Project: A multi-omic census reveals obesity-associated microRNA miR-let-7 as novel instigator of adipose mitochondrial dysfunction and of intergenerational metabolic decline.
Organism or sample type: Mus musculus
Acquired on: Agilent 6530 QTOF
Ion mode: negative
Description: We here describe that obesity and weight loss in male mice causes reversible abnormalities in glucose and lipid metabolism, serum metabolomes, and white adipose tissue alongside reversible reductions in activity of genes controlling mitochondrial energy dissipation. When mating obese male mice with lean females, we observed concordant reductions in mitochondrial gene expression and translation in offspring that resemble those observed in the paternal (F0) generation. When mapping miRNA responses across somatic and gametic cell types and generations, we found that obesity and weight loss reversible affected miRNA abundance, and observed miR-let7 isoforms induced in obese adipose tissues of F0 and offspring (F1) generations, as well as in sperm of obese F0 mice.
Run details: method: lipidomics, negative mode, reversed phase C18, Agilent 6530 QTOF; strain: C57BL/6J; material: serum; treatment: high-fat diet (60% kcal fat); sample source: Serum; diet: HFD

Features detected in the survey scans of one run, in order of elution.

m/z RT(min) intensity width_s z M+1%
305.215 0.10 1.2e3 12 - -
195.084 0.12 1.2e3 3 - -
403.124 0.13 1.3e3 10 - -
224.028 0.15 2.1e3 14 - -
209.005 0.15 1.1e3 3 - -
202.038 0.15 1.1e3 2 - -
219.006 0.17 1.5e3 8 - -
218.938 0.17 1.4e3 4 - -
353.201 0.18 1.8e3 7 - -
101.006 0.19 1.6e3 7 - -
301.007 0.19 1.2e3 6 - -
431.171 0.19 1.1e3 10 - -
227.203 0.20 1.2e3 9 - -
158.940 0.21 1.3e3 8 - -
448.180 0.22 1.1e3 7 - -
423.142 0.23 1.5e3 9 - -
455.110 0.23 1.2e3 7 - -
195.085 0.25 1.2e3 3 - -
256.240 0.26 1.2e3 7 - -
195.994 0.26 1.1e3 7 - -
291.200 0.26 1.1e3 12 - -
155.003 0.27 1.8e3 2 - -
283.264 0.27 1.6e3 3 - -
253.035 0.27 1.4e3 4 - -
983.993 0.30 1.1e3 5 - -
249.966 0.42 1.2e3 14 - -
1036.755 0.68 1.1e3 3 - -
1040.036 0.75 1.7e3 7 - -
276.996 0.76 2.1e3 2 - -
454.119 0.76 1.7e3 2 - -
138.022 0.76 1.5e3 5 - -
180.974 0.76 1.1e3 5 - -
374.995 0.77 2.6e3 18 - -
421.158 0.77 3.0e3 2 - -
871.518 0.77 2.7e3 3 1 55
221.018 0.77 1.7e3 4 - -
132.869 0.77 1.6e3 5 - -
227.203 0.77 1.5e3 7 - -
939.584 0.77 1.4e3 3 1 70
283.038 0.77 1.1e3 2 - -
